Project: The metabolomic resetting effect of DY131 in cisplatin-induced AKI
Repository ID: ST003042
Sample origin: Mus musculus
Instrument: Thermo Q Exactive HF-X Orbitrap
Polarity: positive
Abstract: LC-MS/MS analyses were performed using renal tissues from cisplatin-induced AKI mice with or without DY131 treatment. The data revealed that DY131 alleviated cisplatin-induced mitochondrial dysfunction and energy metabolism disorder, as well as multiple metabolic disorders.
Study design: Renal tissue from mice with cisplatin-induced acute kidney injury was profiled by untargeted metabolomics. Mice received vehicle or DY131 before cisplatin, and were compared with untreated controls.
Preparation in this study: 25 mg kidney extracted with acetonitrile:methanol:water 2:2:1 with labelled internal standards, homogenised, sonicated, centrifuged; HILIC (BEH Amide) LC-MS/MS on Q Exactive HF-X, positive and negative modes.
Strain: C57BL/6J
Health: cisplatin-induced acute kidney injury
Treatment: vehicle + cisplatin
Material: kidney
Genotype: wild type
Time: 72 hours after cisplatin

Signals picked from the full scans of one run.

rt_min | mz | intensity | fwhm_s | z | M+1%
7.11 | 189.1 | 4.2e4 | 5 | - | -
7.11 | 345.1 | 3.7e4 | 5 | - | -
7.13 | 260.2 | 6.8e4 | 4 | - | -
7.14 | 184.1 | 3.9e5 | 5 | - | -
7.14 | 320.1 | 1.6e5 | 4 | - | -
7.14 | 263.1 | 1.2e5 | 5 | - | -
7.14 | 138.1 | 8.2e4 | 9 | - | -
7.14 | 82.1 | 2.5e4 | 11 | - | -
7.16 | 284.2 | 1.1e5 | 17 | - | -
7.16 | 194.2 | 8.4e4 | 12 | - | -
7.16 | 457.1 | 6.0e4 | 6 | - | -
7.16 | 106.1 | 5.6e4 | 12 | - | -
7.16 | 359.1 | 4.1e4 | 13 | - | -
7.16 | 357.2 | 3.8e4 | 6 | - | -
7.17 | 172.1 | 1.9e5 | 5 | - | -
7.17 | 299.1 | 1.8e5 | 5 | - | -
7.17 | 85.0 | 1.5e5 | 4 | - | -
7.17 | 185.1 | 1.2e5 | 5 | - | -
7.17 | 236.1 | 1.1e5 | 6 | - | -
7.17 | 186.1 | 6.1e4 | 6 | - | -
7.17 | 81.0 | 2.4e4 | 8 | - | -
7.19 | 208.2 | 2.9e5 | 30 | - | -
7.19 | 189.1 | 1.0e5 | 3 | - | -
7.19 | 370.1 | 7.7e4 | 5 | - | -
7.19 | 618.1 | 4.6e4 | 4 | - | -
7.19 | 361.1 | 4.1e4 | 18 | - | -
7.19 | 342.2 | 3.0e4 | 12 | - | -
7.19 | 211.1 | 2.6e4 | 9 | - | -
7.21 | 492.0 | 1.3e5 | 4 | - | -
7.21 | 510.0 | 7.2e4 | 3 | - | -
7.21 | 214.0 | 3.5e4 | 6 | - | -
7.21 | 354.2 | 2.7e4 | 10 | - | -
7.22 | 266.1 | 7.2e4 | 7 | - | -
7.22 | 539.1 | 3.3e4 | 5 | - | -
7.22 | 155.5 | 2.4e4 | 10 | - | -
7.24 | 318.2 | 1.0e5 | 4 | - | -
7.24 | 207.2 | 2.9e4 | 7 | - | -
7.25 | 213.1 | 3.5e5 | 8 | 1 | 11
7.25 | 338.1 | 1.2e5 | 6 | - | -
7.25 | 191.1 | 1.1e5 | 4 | - | -
7.25 | 113.0 | 9.6e4 | 34 | - | -
7.25 | 232.1 | 6.6e4 | 3 | - | -
7.25 | 839.1 | 6.1e4 | 7 | - | -
7.25 | 340.1 | 2.9e4 | 13 | - | -
7.27 | 314.1 | 3.3e5 | 5 | - | -
7.27 | 285.1 | 2.7e5 | 5 | - | -
7.27 | 545.1 | 9.0e4 | 4 | - | -
7.27 | 544.1 | 6.1e4 | 4 | - | -
7.27 | 158.1 | 5.6e4 | 28 | - | -
7.27 | 236.1 | 5.3e4 | 12 | - | -
7.27 | 566.1 | 3.1e4 | 7 | - | -
7.27 | 316.1 | 2.9e4 | 4 | - | -
7.27 | 328.1 | 2.7e4 | 9 | - | -
7.27 | 272.0 | 2.3e4 | 35 | - | -
7.27 | 340.2 | 2.0e4 | 7 | - | -
7.27 | 179.1 | 1.8e4 | 12 | - | -
7.28 | 298.1 | 2.8e5 | 6 | 1 | 20
7.28 | 428.0 | 1.3e5 | 5 | - | -
7.28 | 288.3 | 1.1e5 | 17 | - | -
7.28 | 344.1 | 8.8e4 | 4 | - | -
7.28 | 204.1 | 8.4e4 | 10 | - | -
7.28 | 388.2 | 7.5e4 | 4 | - | -
7.28 | 235.1 | 4.1e4 | 5 | - | -
7.28 | 167.1 | 2.9e4 | 17 | - | -
7.28 | 193.1 | 1.4e4 | 8 | - | -
7.30 | 95.1 | 1.2e5 | 22 | - | -
7.30 | 164.1 | 1.0e5 | 20 | - | -
7.30 | 145.1 | 2.1e4 | 5 | - | -
7.31 | 276.1 | 1.6e5 | 4 | - | -
7.31 | 451.1 | 7.9e4 | 6 | - | -
7.31 | 108.1 | 6.9e4 | 51 | - | -
7.31 | 332.1 | 6.0e4 | 5 | - | -
7.31 | 107.1 | 2.5e4 | 16 | - | -
7.31 | 483.1 | 2.5e4 | 8 | - | -
7.33 | 248.1 | 2.5e5 | 4 | - | -
7.33 | 331.1 | 6.6e4 | 5 | - | -
7.33 | 103.1 | 3.0e4 | 8 | - | -
7.35 | 309.1 | 8.7e4 | 6 | - | -
7.35 | 186.1 | 5.7e4 | 7 | - | -
7.35 | 166.1 | 4.6e4 | 23 | - | -
7.35 | 486.1 | 1.9e4 | 8 | - | -
7.36 | 363.1 | 9.4e4 | 4 | - | -
7.36 | 305.1 | 6.8e4 | 9 | - | -
7.36 | 360.1 | 5.0e4 | 4 | - | -
7.36 | 373.1 | 3.9e4 | 7 | - | -
7.36 | 323.2 | 2.4e4 | 15 | - | -
7.36 | 584.2 | 1.7e4 | 6 | - | -
7.38 | 142.0 | 4.0e5 | 5 | - | -
7.38 | 159.1 | 9.1e4 | 6 | - | -
7.38 | 278.1 | 5.4e4 | 6 | - | -
7.38 | 287.1 | 3.9e4 | 10 | - | -
7.38 | 172.1 | 3.4e4 | 15 | - | -
7.38 | 211.1 | 2.1e4 | 13 | - | -
7.38 | 482.1 | 2.0e4 | 8 | - | -
7.38 | 216.1 | 1.2e4 | 9 | - | -
7.39 | 575.1 | 1.3e5 | 4 | - | -
7.39 | 295.1 | 5.2e4 | 5 | - | -
7.39 | 419.3 | 2.9e4 | 11 | - | -
7.39 | 234.0 | 2.1e4 | 11 | - | -
7.41 | 582.1 | 1.8e5 | 4 | - | -
7.41 | 365.2 | 1.6e5 | 6 | 1 | 19
7.41 | 191.1 | 8.7e4 | 5 | - | -
7.41 | 256.3 | 5.6e4 | 27 | - | -
7.41 | 209.2 | 4.8e4 | 40 | - | -
7.41 | 198.1 | 2.5e4 | 16 | - | -
7.42 | 530.1 | 8.9e4 | 12 | 1 | 20
7.42 | 238.1 | 8.2e4 | 6 | - | -
7.42 | 810.1 | 7.2e4 | 5 | - | -
7.42 | 508.1 | 6.7e4 | 11 | 1 | 27
7.42 | 388.2 | 6.0e4 | 6 | - | -
7.42 | 274.1 | 2.6e4 | 12 | - | -
7.44 | 500.1 | 2.5e5 | 7 | 1 | 15
7.44 | 146.1 | 4.8e4 | 23 | - | -
7.46 | 285.1 | 3.4e5 | 6 | 1 | 10
7.46 | 289.2 | 1.2e5 | 4 | - | -
7.47 | 310.2 | 3.3e5 | 7 | 1 | 18
7.47 | 143.1 | 2.7e5 | 25 | - | -
7.47 | 389.2 | 2.0e5 | 5 | - | -
7.47 | 225.2 | 1.3e5 | 25 | - | -
7.47 | 467.0 | 7.9e4 | 7 | - | -
7.47 | 600.3 | 5.1e4 | 4 | - | -
7.47 | 359.1 | 3.6e4 | 6 | - | -
7.47 | 227.2 | 3.3e4 | 15 | - | -
7.47 | 221.1 | 2.6e4 | 4 | - | -
7.49 | 264.0 | 2.8e5 | 5 | 1 | 12
7.49 | 412.1 | 1.4e5 | 3 | - | -
7.49 | 559.1 | 1.1e5 | 4 | - | -
7.49 | 255.1 | 8.9e4 | 6 | - | -
7.49 | 380.1 | 7.8e4 | 5 | - | -
7.49 | 338.1 | 6.4e4 | 8 | - | -
7.49 | 485.1 | 5.8e4 | 5 | - | -
7.49 | 450.1 | 5.6e4 | 6 | - | -
7.49 | 392.0 | 5.2e4 | 4 | - | -
7.49 | 228.2 | 3.6e4 | 23 | - | -
7.49 | 303.1 | 3.5e4 | 8 | - | -
7.50 | 351.2 | 3.9e5 | 6 | 1 | 15
7.50 | 426.0 | 3.4e5 | 6 | - | -
7.50 | 370.0 | 3.2e5 | 5 | 1 | 12
7.50 | 468.1 | 2.3e5 | 6 | 1 | 20
7.50 | 282.1 | 1.8e5 | 4 | - | -
7.50 | 184.1 | 1.7e5 | 11 | - | -
7.50 | 695.1 | 1.0e5 | 4 | - | -
7.50 | 386.0 | 6.0e4 | 4 | - | -
7.50 | 548.1 | 2.4e4 | 6 | - | -
7.52 | 84.0 | 2.6e5 | 19 | - | -
7.52 | 298.1 | 2.1e5 | 4 | - | -
7.52 | 94.1 | 7.3e4 | 73 | - | -
7.52 | 346.2 | 6.9e4 | 3 | - | -
7.52 | 161.0 | 3.2e4 | 11 | - | -
7.53 | 80.0 | 4.9e4 | 25 | - | -
7.53 | 318.1 | 4.0e4 | 9 | - | -
7.53 | 81.0 | 2.2e4 | 11 | - | -
7.53 | 207.1 | 2.0e4 | 13 | - | -
7.55 | 332.1 | 3.1e5 | 4 | - | -
7.55 | 288.3 | 2.0e5 | 18 | - | -
7.55 | 304.1 | 7.7e4 | 5 | - | -
7.55 | 214.0 | 4.3e4 | 5 | - | -
7.55 | 315.0 | 1.7e4 | 10 | - | -
7.57 | 168.1 | 3.1e5 | 5 | - | -
7.57 | 126.1 | 2.8e5 | 6 | - | -
7.57 | 195.0 | 2.0e5 | 6 | - | -
7.57 | 405.0 | 1.9e5 | 5 | - | -
7.57 | 630.1 | 1.8e5 | 5 | - | -
7.57 | 98.1 | 1.5e5 | 6 | - | -
7.57 | 625.1 | 1.2e5 | 4 | - | -
7.57 | 427.0 | 9.6e4 | 7 | - | -
7.57 | 257.0 | 7.6e4 | 5 | - | -
7.57 | 127.0 | 7.4e4 | 6 | - | -
7.57 | 848.1 | 6.8e4 | 4 | - | -
7.57 | 190.1 | 6.6e4 | 6 | - | -
7.57 | 646.0 | 5.3e4 | 5 | - | -
7.57 | 376.1 | 2.5e4 | 7 | - | -
7.58 | 508.1 | 8.8e4 | 7 | - | -
7.58 | 310.1 | 7.4e4 | 43 | - | -
7.58 | 546.2 | 6.6e4 | 5 | - | -
7.58 | 498.1 | 5.8e4 | 4 | - | -
7.58 | 220.1 | 2.5e4 | 12 | - | -
7.58 | 343.1 | 2.4e4 | 5 | - | -
7.58 | 395.2 | 2.2e4 | 7 | - | -
7.58 | 185.1 | 2.2e4 | 5 | - | -
7.58 | 179.1 | 1.9e4 | 12 | - | -
7.58 | 536.2 | 1.8e4 | 19 | - | -
7.60 | 261.1 | 1.8e5 | 4 | - | -
7.60 | 263.0 | 9.9e4 | 10 | - | -
7.60 | 336.1 | 5.4e4 | 9 | - | -
7.60 | 271.1 | 1.6e4 | 7 | - | -
7.61 | 361.1 | 3.7e5 | 6 | 1 | 13
7.61 | 364.1 | 2.2e5 | 9 | - | -
7.61 | 382.1 | 8.8e4 | 5 | - | -
7.61 | 199.2 | 4.0e4 | 40 | - | -
7.61 | 542.1 | 3.6e4 | 4 | - | -
7.63 | 182.1 | 1.7e5 | 6 | - | -
7.63 | 280.2 | 1.7e4 | 6 | - | -
7.63 | 269.1 | 1.4e4 | 5 | - | -
7.64 | 335.1 | 1.3e5 | 4 | - | -
7.66 | 196.0 | 4.6e4 | 20 | - | -
7.66 | 253.0 | 4.6e4 | 5 | - | -
7.66 | 232.1 | 3.0e4 | 5 | - | -
7.67 | 375.1 | 2.8e5 | 7 | - | -
7.67 | 369.0 | 1.1e5 | 7 | - | -
7.67 | 163.1 | 7.0e4 | 8 | - | -
7.67 | 493.1 | 6.5e4 | 21 | - | -
7.67 | 436.1 | 6.4e4 | 8 | - | -
7.67 | 133.1 | 4.1e4 | 22 | - | -
7.67 | 287.1 | 4.0e4 | 7 | - | -
7.67 | 167.1 | 2.6e4 | 39 | - | -
7.67 | 453.1 | 1.9e4 | 5 | - | -
7.67 | 274.1 | 1.4e4 | 7 | - | -
7.69 | 233.1 | 9.8e4 | 6 | - | -
7.69 | 620.1 | 6.2e4 | 4 | - | -
7.69 | 326.1 | 5.0e4 | 4 | - | -
7.69 | 454.1 | 2.9e4 | 12 | - | -
7.69 | 842.1 | 2.9e4 | 13 | - | -
7.71 | 302.1 | 3.3e5 | 5 | 1 | 9
7.71 | 284.1 | 3.2e5 | 5 | - | -
7.71 | 265.0 | 3.0e5 | 5 | 1 | 24
7.71 | 341.0 | 2.2e5 | 5 | - | -
7.71 | 420.2 | 1.3e5 | 4 | - | -
7.71 | 319.1 | 1.3e5 | 5 | - | -
7.71 | 324.0 | 9.5e4 | 6 | - | -
7.71 | 199.1 | 5.9e4 | 7 | - | -
7.71 | 268.1 | 5.8e4 | 7 | - | -
7.71 | 210.0 | 4.2e4 | 13 | - | -
7.71 | 227.2 | 3.7e4 | 22 | - | -
7.71 | 200.1 | 3.0e4 | 14 | - | -
7.71 | 238.2 | 3.0e4 | 8 | - | -
7.71 | 340.1 | 2.6e4 | 5 | - | -
7.71 | 189.0 | 1.5e4 | 20 | - | -
7.72 | 282.1 | 2.3e5 | 6 | - | -
7.72 | 138.1 | 2.2e5 | 9 | - | -
7.72 | 511.1 | 1.7e5 | 5 | - | -
7.72 | 568.2 | 1.3e5 | 5 | - | -
7.72 | 546.2 | 9.8e4 | 5 | 1 | 25
7.72 | 465.1 | 8.6e4 | 7 | - | -
7.72 | 237.2 | 6.2e4 | 4 | - | -
7.72 | 308.1 | 3.7e4 | 10 | - | -
7.72 | 528.2 | 3.6e4 | 12 | - | -
7.72 | 563.2 | 3.5e4 | 4 | - | -
7.72 | 441.1 | 2.8e4 | 5 | - | -
7.72 | 217.1 | 2.7e4 | 13 | - | -
7.72 | 107.1 | 2.4e4 | 26 | - | -
7.72 | 408.2 | 2.4e4 | 21 | - | -
7.72 | 151.1 | 2.4e4 | 67 | - | -
7.72 | 216.1 | 1.8e4 | 8 | - | -
7.74 | 204.1 | 3.2e5 | 8 | - | -
7.74 | 423.0 | 1.8e5 | 7 | 1 | 18
7.74 | 192.0 | 6.8e4 | 8 | - | -
7.74 | 426.2 | 5.3e4 | 5 | - | -
7.74 | 522.1 | 4.6e4 | 4 | - | -
7.74 | 284.2 | 4.4e4 | 29 | - | -
7.75 | 186.1 | 1.6e5 | 8 | - | -
7.75 | 398.1 | 6.2e4 | 6 | - | -
7.75 | 202.1 | 5.0e4 | 6 | - | -
7.75 | 300.1 | 4.2e4 | 5 | - | -
7.75 | 177.1 | 3.1e4 | 21 | - | -
7.75 | 605.1 | 2.7e4 | 7 | - | -
7.75 | 273.1 | 2.6e4 | 4 | - | -
7.77 | 305.1 | 4.4e4 | 4 | - | -
7.77 | 324.2 | 4.1e4 | 6 | - | -
7.77 | 191.1 | 2.4e4 | 13 | - | -
7.77 | 119.1 | 2.4e4 | 34 | - | -
7.77 | 115.1 | 2.3e4 | 13 | - | -
7.78 | 358.1 | 2.7e5 | 5 | - | -
7.78 | 371.0 | 2.5e5 | 7 | - | -
7.78 | 697.1 | 2.5e5 | 5 | 1 | 27
7.78 | 143.1 | 2.0e5 | 15 | - | -
7.78 | 584.1 | 2.0e5 | 5 | - | -
7.78 | 322.1 | 1.7e5 | 8 | - | -
7.78 | 422.0 | 1.0e5 | 6 | - | -
7.78 | 337.1 | 5.9e4 | 31 | - | -
7.78 | 719.1 | 5.2e4 | 4 | - | -
7.78 | 178.1 | 4.1e4 | 8 | - | -
7.78 | 915.1 | 4.1e4 | 6 | - | -
7.78 | 753.1 | 2.7e4 | 4 | - | -
7.78 | 494.2 | 2.5e4 | 5 | - | -
7.80 | 586.2 | 2.7e5 | 5 | 1 | 26
7.80 | 661.1 | 6.1e4 | 4 | - | -
7.80 | 387.0 | 4.8e4 | 6 | - | -
7.80 | 478.1 | 3.7e4 | 8 | - | -
7.80 | 314.1 | 1.7e4 | 8 | - | -
7.82 | 324.1 | 2.9e5 | 4 | - | -
7.82 | 447.1 | 2.8e5 | 4 | - | -
7.82 | 334.1 | 5.6e4 | 5 | - | -
7.83 | 420.2 | 7.3e4 | 9 | - | -
7.83 | 428.2 | 5.4e4 | 5 | - | -
7.83 | 315.1 | 5.2e4 | 6 | - | -
7.83 | 427.0 | 4.5e4 | 6 | - | -
7.83 | 419.2 | 4.3e4 | 8 | - | -
7.83 | 339.1 | 3.5e4 | 4 | - | -
7.83 | 243.1 | 2.4e4 | 27 | - | -
7.83 | 499.1 | 2.2e4 | 14 | - | -
7.83 | 293.1 | 2.0e4 | 7 | - | -
7.83 | 161.0 | 1.2e4 | 11 | - | -
7.85 | 237.1 | 4.1e5 | 13 | 1 | 15
7.85 | 270.1 | 2.5e5 | 4 | 1 | 10
7.85 | 456.8 | 9.8e4 | 4 | - | -
7.85 | 291.1 | 5.7e4 | 4 | - | -
7.85 | 457.3 | 3.8e4 | 4 | - | -
7.85 | 328.2 | 3.3e4 | 20 | - | -
7.85 | 302.2 | 3.1e4 | 16 | - | -
7.86 | 284.1 | 3.3e5 | 6 | 1 | 10
7.86 | 341.0 | 2.1e5 | 5 | - | -
7.86 | 302.1 | 1.9e5 | 7 | - | -
7.86 | 313.0 | 1.4e5 | 5 | - | -
7.86 | 230.1 | 7.8e4 | 5 | 1 | 21
7.86 | 214.1 | 5.1e4 | 6 | - | -
7.86 | 209.2 | 4.1e4 | 8 | - | -
7.86 | 280.1 | 2.7e4 | 6 | - | -
7.86 | 189.1 | 1.2e4 | 6 | - | -
7.88 | 654.1 | 5.7e4 | 3 | - | -
7.88 | 480.2 | 2.6e4 | 7 | - | -
7.88 | 391.1 | 1.5e4 | 9 | - | -
7.90 | 234.1 | 1.3e5 | 6 | - | -
7.90 | 469.1 | 6.4e4 | 5 | - | -
7.90 | 300.0 | 2.0e4 | 6 | - | -
7.90 | 318.1 | 1.5e4 | 6 | - | -
7.91 | 176.0 | 1.5e5 | 6 | - | -
7.91 | 486.1 | 1.3e5 | 5 | 1 | 15
7.91 | 663.1 | 7.6e4 | 6 | - | -
7.91 | 290.1 | 5.7e4 | 5 | - | -
7.91 | 815.1 | 4.0e4 | 4 | - | -
7.91 | 373.9 | 2.3e4 | 7 | - | -
7.91 | 294.2 | 1.3e4 | 11 | - | -
7.93 | 398.1 | 7.3e4 | 5 | - | -
7.93 | 219.0 | 3.7e4 | 25 | - | -
7.93 | 201.0 | 2.8e4 | 10 | - | -
7.93 | 303.0 | 2.3e4 | 21 | - | -
7.93 | 298.1 | 1.2e4 | 9 | - | -
7.94 | 281.0 | 4.9e4 | 9 | - | -
7.94 | 419.3 | 2.7e4 | 23 | - | -
7.94 | 317.0 | 2.0e4 | 12 | - | -
7.94 | 135.1 | 1.1e4 | 7 | - | -
7.96 | 274.1 | 3.6e5 | 6 | 1 | 11
7.96 | 631.1 | 3.4e5 | 4 | 1 | 22
7.96 | 299.1 | 9.5e4 | 4 | - | -
7.96 | 372.1 | 8.7e4 | 6 | - | -
7.96 | 376.1 | 8.4e4 | 4 | - | -
7.96 | 427.1 | 6.6e4 | 4 | - | -
7.96 | 390.1 | 3.9e4 | 9 | - | -
7.96 | 279.0 | 2.5e4 | 6 | - | -
7.96 | 198.1 | 2.0e4 | 12 | - | -
7.96 | 280.2 | 2.0e4 | 11 | - | -
7.96 | 430.9 | 1.6e4 | 6 | - | -
7.96 | 203.0 | 1.2e4 | 5 | - | -
7.97 | 305.1 | 2.7e5 | 4 | - | -
7.97 | 288.3 | 1.8e5 | 32 | - | -
7.97 | 483.0 | 3.4e4 | 4 | - | -
7.97 | 444.1 | 2.7e4 | 6 | - | -
7.97 | 260.0 | 2.0e4 | 15 | - | -
7.97 | 296.0 | 2.0e4 | 4 | - | -
7.99 | 242.0 | 2.3e5 | 5 | - | -
7.99 | 478.1 | 1.1e5 | 5 | - | -
7.99 | 450.0 | 3.9e4 | 5 | - | -
7.99 | 200.1 | 3.0e4 | 16 | - | -
7.99 | 482.2 | 1.8e4 | 5 | - | -
8.01 | 291.1 | 2.5e5 | 5 | - | -
8.01 | 253.1 | 1.6e5 | 5 | 1 | 8
8.01 | 304.1 | 9.0e4 | 6 | - | -
8.01 | 225.2 | 8.0e4 | 14 | - | -
8.01 | 177.1 | 2.7e4 | 13 | - | -
8.02 | 80.0 | 4.6e4 | 30 | - | -
8.02 | 679.1 | 2.1e4 | 5 | - | -
8.04 | 380.1 | 2.2e5 | 5 | 1 | 10
8.04 | 569.1 | 3.8e4 | 5 | - | -
8.04 | 115.1 | 2.6e4 | 23 | - | -
8.04 | 219.1 | 2.4e4 | 6 | - | -
8.04 | 484.1 | 1.3e4 | 8 | - | -
8.05 | 155.0 | 2.2e5 | 6 | - | -
8.05 | 387.1 | 2.1e5 | 6 | 1 | 19
8.05 | 260.1 | 2.1e5 | 4 | - | -
8.05 | 362.1 | 1.7e5 | 10 | - | -
8.05 | 299.1 | 1.4e5 | 5 | - | -
8.05 | 214.1 | 9.7e4 | 4 | - | -
8.05 | 327.1 | 9.4e4 | 7 | - | -
8.05 | 367.0 | 7.1e4 | 7 | 1 | 40
8.05 | 377.1 | 6.4e4 | 5 | - | -
8.05 | 168.1 | 6.1e4 | 5 | - | -
8.05 | 487.1 | 5.5e4 | 5 | - | -
8.05 | 256.3 | 5.3e4 | 17 | - | -
8.05 | 332.2 | 4.9e4 | 5 | - | -
8.05 | 212.2 | 4.8e4 | 25 | - | -
8.05 | 494.2 | 4.5e4 | 6 | - | -
8.05 | 325.2 | 2.4e4 | 13 | - | -
8.05 | 309.2 | 2.4e4 | 17 | - | -
8.05 | 490.1 | 2.4e4 | 8 | - | -
8.05 | 326.2 | 2.3e4 | 15 | - | -
8.05 | 210.2 | 2.0e4 | 35 | - | -
8.07 | 424.1 | 1.0e5 | 5 | - | -
8.07 | 220.0 | 7.1e4 | 10 | - | -
8.07 | 159.1 | 7.0e4 | 23 | - | -
8.07 | 183.1 | 5.0e4 | 6 | - | -
8.07 | 505.1 | 3.8e4 | 6 | - | -
8.07 | 546.0 | 2.0e4 | 7 | - | -
8.07 | 270.1 | 1.6e4 | 9 | - | -
8.08 | 164.0 | 1.7e5 | 9 | - | -
8.08 | 470.2 | 6.6e4 | 6 | - | -
8.08 | 244.0 | 4.0e4 | 8 | - | -
8.08 | 565.1 | 1.6e4 | 4 | - | -
8.10 | 334.1 | 2.5e5 | 5 | - | -
8.10 | 74.1 | 3.8e4 | 46 | - | -
